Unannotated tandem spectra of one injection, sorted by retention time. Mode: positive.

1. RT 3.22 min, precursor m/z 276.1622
s > 30 %: m/z 218.2043, 173.1248
m 5–30 %: m/z 247.0932, 171.1723, 258.3259, 203.1963, 206.2536, 144.1741, 151.1048, 103.0609, 234.1937, 234.8636
w ≤ 5 %: m/z 220.2366, 141.1038, 71.9482

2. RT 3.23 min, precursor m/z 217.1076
s > 30 %: m/z 173.1513, 199.1552, 155.1247
m 5–30 %: m/z 129.1260, 147.1641, 158.0553
w ≤ 5 %: m/z 159.1375, 174.1515

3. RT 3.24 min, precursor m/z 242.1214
s > 30 %: m/z 224.2581
m 5–30 %: m/z 135.0393, 207.2082, 206.1860, 156.9653, 125.0695, 109.1473
w ≤ 5 %: m/z 135.9508, 201.0364, 152.0874, 154.1838

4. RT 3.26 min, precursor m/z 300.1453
s > 30 %: m/z 282.3418, 283.1430, 183.1166
m 5–30 %: m/z 226.1988, 254.3071, 198.1942, 141.0866, 259.1735, 258.2525, 205.1547, 158.1891, 227.2837, 253.2478, 133.1693, 256.2509, 69.9577
w ≤ 5 %: m/z 272.1680, 201.1958

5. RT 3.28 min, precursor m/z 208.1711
s > 30 %: m/z 190.3107, 96.2325, 191.3312, 69.1953
m 5–30 %: m/z 179.9306, 110.7750, 174.3461, 167.0927
w ≤ 5 %: m/z 172.1717

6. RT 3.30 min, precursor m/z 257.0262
s > 30 %: m/z 172.9558, 230.0138
m 5–30 %: m/z 238.2170, 142.1592
w ≤ 5 %: m/z 214.9548, 98.9755, 167.8181

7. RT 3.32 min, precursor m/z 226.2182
s > 30 %: m/z 208.2135, 192.7940, 154.1630, 180.0954
m 5–30 %: m/z 181.1541, 72.0827, 185.1288, 126.0915, 150.1516, 145.1006, 121.8553, 152.0332, 153.1590, 164.1605

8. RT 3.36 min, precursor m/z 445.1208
s > 30 %: m/z 429.0901
m 5–30 %: m/z 341.0912, 362.9930, 428.1040, 385.1261
w ≤ 5 %: m/z 387.0742, 436.8639, 427.3163, 401.4500, 301.2687, 415.1950, 392.2269, 383.3411, 409.2973, 358.9501

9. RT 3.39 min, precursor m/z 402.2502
s > 30 %: m/z 385.2268, 356.2159, 367.6605, 366.3119, 393.3652, 358.3586, 318.1594, 343.2669, 342.0008, 316.9228
m 5–30 %: m/z 320.9579, 345.0619, 255.1437, 352.3112, 330.3481, 245.2202, 296.2801, 279.1097, 355.3385, 207.2051, 384.2379, 107.9711, 175.1845, 125.1126, 339.2656, 361.1533
w ≤ 5 %: m/z 320.1413

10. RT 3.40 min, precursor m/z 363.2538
s > 30 %: m/z 247.1808, 345.2273, 149.0337
m 5–30 %: m/z 265.1938, 280.9751, 277.3042, 327.3540, 305.1822, 263.2861, 297.0086, 279.3018
w ≤ 5 %: m/z 259.1948, 80.0416, 260.9983, 152.9747, 306.0928, 317.1980, 249.1184, 318.9093

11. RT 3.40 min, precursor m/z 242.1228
s > 30 %: m/z 242.1209
w ≤ 5 %: m/z 207.1395, 224.1647, 152.1025, 134.0299, 184.9756, 225.1480, 110.0081, 230.1504, 203.8567, 199.1167, 176.1154

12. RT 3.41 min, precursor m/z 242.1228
s > 30 %: m/z 225.2514, 223.2476
m 5–30 %: m/z 196.2024, 207.1498, 140.0359, 183.1252
w ≤ 5 %: m/z 197.1780

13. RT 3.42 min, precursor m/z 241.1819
s > 30 %: m/z 223.2771
m 5–30 %: m/z 205.2077, 163.1445
w ≤ 5 %: m/z 151.1137

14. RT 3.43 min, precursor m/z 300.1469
s > 30 %: m/z 282.1864, 283.2139
m 5–30 %: m/z 265.1155, 257.0968, 240.2597, 253.2718, 169.1681, 204.0992, 111.1092, 172.1196, 213.2661, 270.2638, 256.2086, 222.1817, 146.1800, 145.0822, 242.1415
w ≤ 5 %: m/z 284.1332, 171.1922

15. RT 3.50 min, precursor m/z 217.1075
s > 30 %: m/z 199.1172, 155.0611, 173.0975
m 5–30 %: m/z 129.1340, 129.9918, 176.1364, 67.0670
w ≤ 5 %: m/z 157.1015, 85.0109, 197.9479, 105.0667

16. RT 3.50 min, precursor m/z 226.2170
s > 30 %: m/z 209.2036, 166.1869, 126.1683, 148.1092, 139.0614, 208.2565, 190.0807, 193.1308, 99.1071
m 5–30 %: m/z 169.9706, 192.2240, 112.0953, 135.1642, 107.9041, 198.1591, 113.0363, 76.8915

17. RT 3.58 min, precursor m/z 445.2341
s > 30 %: m/z 429.1198
m 5–30 %: m/z 362.9941, 427.3241, 340.9904, 385.1534
w ≤ 5 %: m/z 211.0910, 305.0307, 165.0701, 277.1451, 426.4220, 401.3362, 217.1311, 311.2043, 354.3793, 387.2995, 365.2719, 413.0940, 400.4390

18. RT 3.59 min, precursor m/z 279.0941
s > 30 %: m/z 205.0710, 195.1644, 261.2629, 173.1888, 133.1113, 149.0851
m 5–30 %: m/z 177.2196, 89.0440, 221.2519, 243.2791, 151.1135, 123.1561, 125.0290, 217.2080, 232.9321, 189.1129, 116.1571, 219.1292, 251.2740
w ≤ 5 %: m/z 163.1406, 165.2000, 178.7852, 57.0546, 129.0634, 204.1349, 117.0449, 180.0580, 184.1779

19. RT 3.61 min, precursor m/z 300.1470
s > 30 %: m/z 283.2421
m 5–30 %: m/z 255.1797, 239.2608, 241.2324, 213.0958, 211.0999, 258.1988, 268.1292, 135.0572, 110.0873
w ≤ 5 %: m/z 272.3163

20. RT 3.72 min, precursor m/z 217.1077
s > 30 %: m/z 155.0585, 199.0070, 173.0938
m 5–30 %: m/z 127.0963, 158.0863, 176.1978, 156.9956, 129.0342

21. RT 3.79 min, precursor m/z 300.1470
s > 30 %: m/z 283.1904, 282.2503, 281.2686
m 5–30 %: m/z 254.1943, 199.1863, 253.1731, 239.1211, 268.2833, 285.1849
w ≤ 5 %: m/z 145.1371, 172.1784, 191.1401, 263.1959, 193.1035, 241.2770, 105.0218, 225.2812

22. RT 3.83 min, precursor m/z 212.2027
s > 30 %: m/z 194.2207, 179.2031, 178.1414
m 5–30 %: m/z 141.0882, 153.1234, 124.1048, 136.1285, 135.1712, 97.1342, 123.1372

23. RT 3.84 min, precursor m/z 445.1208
s > 30 %: m/z 429.0572
m 5–30 %: m/z 341.0255, 363.0543, 427.3586, 429.6827, 387.2088
w ≤ 5 %: m/z 347.3597, 422.3399, 385.2192, 385.9203, 436.9002, 426.2798, 388.1017, 303.0065

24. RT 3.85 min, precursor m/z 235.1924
s > 30 %: m/z 128.9538, 225.0735
m 5–30 %: m/z 164.8872, 226.7875, 182.2319, 202.7925, 180.0030, 156.8834

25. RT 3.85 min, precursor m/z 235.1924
s > 30 %: m/z 151.0303, 217.1543
m 5–30 %: m/z 173.1113, 133.0202, 175.0625, 88.9979, 193.1003, 161.2005
w ≤ 5 %: m/z 191.2385, 177.0336, 125.0717, 207.2478, 107.0708

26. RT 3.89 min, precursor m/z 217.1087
s > 30 %: m/z 199.1595, 155.0796, 173.1358
m 5–30 %: m/z 158.0391, 189.1499, 83.0661, 129.0717
w ≤ 5 %: m/z 111.0287, 130.0732, 119.0120, 156.9855

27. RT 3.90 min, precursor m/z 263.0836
s > 30 %: m/z 263.0821, 104.9925
m 5–30 %: m/z 180.9787
w ≤ 5 %: m/z 261.0672, 191.7903, 197.8631, 236.8857, 153.8372

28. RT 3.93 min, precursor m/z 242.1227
s > 30 %: m/z 224.2379, 115.1522
m 5–30 %: m/z 157.0484, 142.1781, 207.2516, 122.1225, 214.2457

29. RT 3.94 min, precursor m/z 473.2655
s > 30 %: m/z 415.1280, 455.4713, 412.4190, 391.0862, 464.8205, 325.2569
m 5–30 %: m/z 441.1966, 403.2098, 413.2043, 288.2760, 438.7919, 387.9739, 281.2876, 388.8643, 142.9400, 383.3462, 397.3724, 375.2538, 399.4207, 429.1491, 459.1247, 437.4073, 357.2740
w ≤ 5 %: m/z 155.1199, 176.9304, 245.3108, 193.1720, 352.1514

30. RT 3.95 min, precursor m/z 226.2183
s > 30 %: m/z 209.2393, 166.1768
m 5–30 %: m/z 123.0360, 180.1346, 213.9466, 137.0321, 155.1358, 191.0538, 191.8074, 140.8460, 73.0591, 140.1804
w ≤ 5 %: m/z 147.9928, 112.1351

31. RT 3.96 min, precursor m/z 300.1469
s > 30 %: m/z 300.1450
w ≤ 5 %: m/z 258.1623, 282.2800, 145.8173

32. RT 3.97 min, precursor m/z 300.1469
s > 30 %: m/z 283.2358
m 5–30 %: m/z 161.1899, 241.1422, 243.1609, 227.2594, 256.2255, 267.0116, 174.0138, 281.2414
w ≤ 5 %: m/z 111.0649, 133.0943

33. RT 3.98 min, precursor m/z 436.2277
s > 30 %: m/z 418.3858, 364.7168, 378.3857, 419.2596, 408.1028
m 5–30 %: m/z 343.3185, 401.3582, 391.1598, 417.3239, 338.8406, 379.8031, 395.3406, 223.1946, 332.1511, 294.2525, 403.2727, 344.1891, 303.3414, 375.1701, 354.8714, 421.3513, 406.2711, 362.2729, 397.3612, 393.0247, 385.7440, 282.3460, 436.2267

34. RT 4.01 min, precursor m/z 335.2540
s > 30 %: m/z 238.2171, 274.1939
m 5–30 %: m/z 299.2708
w ≤ 5 %: m/z 324.0524

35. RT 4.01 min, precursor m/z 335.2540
s > 30 %: m/z 274.1866
m 5–30 %: m/z 299.2650, 238.2617

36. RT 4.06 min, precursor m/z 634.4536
s > 30 %: m/z 617.4024
m 5–30 %: m/z 616.7682, 505.2547
w ≤ 5 %: m/z 177.0634, 573.3813, 529.2678, 615.9578, 133.0643, 335.3074, 491.2745

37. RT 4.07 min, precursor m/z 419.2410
s > 30 %: m/z 127.1392, 402.3068, 401.3918, 400.6724, 361.3953, 378.3484, 275.0693
m 5–30 %: m/z 149.0731, 363.2136, 165.1736, 293.2591, 371.3429, 167.1898, 304.3234, 277.2180, 230.2473, 329.3577, 259.1213, 359.2287, 350.2577, 332.9996, 199.1138, 327.3007, 282.1180, 383.4293, 391.3430, 232.2588
w ≤ 5 %: m/z 129.0366

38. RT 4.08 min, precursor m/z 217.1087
s > 30 %: m/z 154.9989, 199.0961, 173.1394
m 5–30 %: m/z 129.1407
w ≤ 5 %: m/z 158.0739, 197.8620, 130.9711

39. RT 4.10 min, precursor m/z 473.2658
s > 30 %: m/z 415.3097, 455.5146, 255.0876, 357.1996, 240.8626, 385.2683, 355.3257, 456.4373
m 5–30 %: m/z 369.3033, 393.2439, 371.3195, 429.0701, 410.3932, 391.4068, 207.2083, 388.2978, 373.3514, 225.1579, 443.3239, 347.7806, 163.0257, 317.9518, 327.3759, 251.2069, 435.4526, 416.1808, 417.9646, 339.1382

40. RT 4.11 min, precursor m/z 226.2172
s > 30 %: m/z 208.2584, 180.1997, 192.1718, 167.1608, 209.1699
m 5–30 %: m/z 194.1509, 152.0171, 141.1855, 107.1127, 127.9051, 122.1553

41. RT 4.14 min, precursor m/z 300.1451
s > 30 %: m/z 300.1449
w ≤ 5 %: m/z 262.1815, 169.9131, 141.8611

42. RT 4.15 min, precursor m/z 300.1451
s > 30 %: m/z 283.2074, 271.2798, 281.2010, 198.2213
m 5–30 %: m/z 265.0211, 199.1822, 209.2505, 240.2229, 212.1859, 168.1062, 127.9427, 221.0933, 137.0846, 234.2824

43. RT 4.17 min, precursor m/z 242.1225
s > 30 %: m/z 224.2568
m 5–30 %: m/z 142.9286, 142.1009, 116.0724, 197.9312, 184.0763, 178.1865
w ≤ 5 %: m/z 214.1783

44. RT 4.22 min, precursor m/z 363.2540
s > 30 %: m/z 247.2009, 99.1005, 149.0855, 265.2596, 345.2363
m 5–30 %: m/z 335.2410, 280.9766, 319.2198, 312.9126, 305.0583, 160.2066, 85.0874, 251.2674
w ≤ 5 %: m/z 281.8127, 205.1688, 195.1745, 279.0937, 303.3227, 327.2959, 163.2128

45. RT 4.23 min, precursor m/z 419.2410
s > 30 %: m/z 275.1282, 293.2546, 127.1673, 359.1218, 378.1997, 337.1429, 401.4163, 85.0825, 269.3196, 265.2410
m 5–30 %: m/z 402.2137, 149.0334, 335.3030, 315.2036, 71.0547, 166.9812, 247.2908, 361.0536, 297.1656, 135.1677, 373.3626, 384.3317, 122.9536, 211.2484, 337.9840, 259.1273, 239.1891, 236.2790

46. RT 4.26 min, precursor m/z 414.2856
s > 30 %: m/z 397.3352
m 5–30 %: m/z 396.3911, 405.2043, 405.8531, 286.1209, 378.4478, 354.3706
w ≤ 5 %: m/z 364.0443, 368.3903, 356.3566, 153.1017, 255.0558, 318.3394, 360.4202, 282.2592, 323.3080, 338.2629, 231.9134

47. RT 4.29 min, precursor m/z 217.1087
s > 30 %: m/z 173.1231, 199.0785, 155.1315
m 5–30 %: m/z 175.1410, 128.9707, 109.1261
w ≤ 5 %: m/z 85.0686, 111.0927, 189.0485

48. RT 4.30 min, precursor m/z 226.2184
s > 30 %: m/z 150.1679, 86.0805, 208.2486
m 5–30 %: m/z 192.2416, 197.1743, 166.0398, 100.1326, 193.2346, 195.2192, 169.1465, 145.0956, 156.1661
w ≤ 5 %: m/z 113.1546

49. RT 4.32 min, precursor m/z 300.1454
s > 30 %: m/z 300.1452
w ≤ 5 %: m/z 209.2539, 295.9450, 276.2320, 239.2211, 220.8046, 184.8888

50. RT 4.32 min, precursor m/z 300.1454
s > 30 %: m/z 238.0959, 283.3118, 271.2983
m 5–30 %: m/z 254.3032, 237.1643, 239.1862, 225.2538, 198.1732, 117.1140, 226.1120, 196.0209, 160.0024, 227.2736, 188.1755, 214.2699, 194.2023
w ≤ 5 %: m/z 179.2077, 280.0764, 240.8549

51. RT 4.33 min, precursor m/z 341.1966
s > 30 %: m/z 285.2612, 323.3900, 281.3065
m 5–30 %: m/z 299.3453, 225.0255, 266.1687, 143.0630, 267.2219, 282.8215, 285.9027, 313.0457, 193.1901, 156.1821, 324.3994, 228.0482, 255.0883, 196.1812, 186.1751, 249.2664, 278.3437, 180.2011, 296.1929, 314.2800, 241.1837, 311.2258, 271.3127, 306.3739, 201.1101

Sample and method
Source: Homo sapiens
Acquired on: LTQ Orbitrap Velos
Preparation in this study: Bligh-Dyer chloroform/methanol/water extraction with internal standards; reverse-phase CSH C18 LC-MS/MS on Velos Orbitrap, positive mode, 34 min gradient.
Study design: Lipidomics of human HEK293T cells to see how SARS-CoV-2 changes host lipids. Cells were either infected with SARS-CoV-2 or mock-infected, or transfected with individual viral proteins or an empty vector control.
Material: cells
Treatment: viral protein NSP1 plasmid
Strain: HEK293T
Time: 48 h
Project: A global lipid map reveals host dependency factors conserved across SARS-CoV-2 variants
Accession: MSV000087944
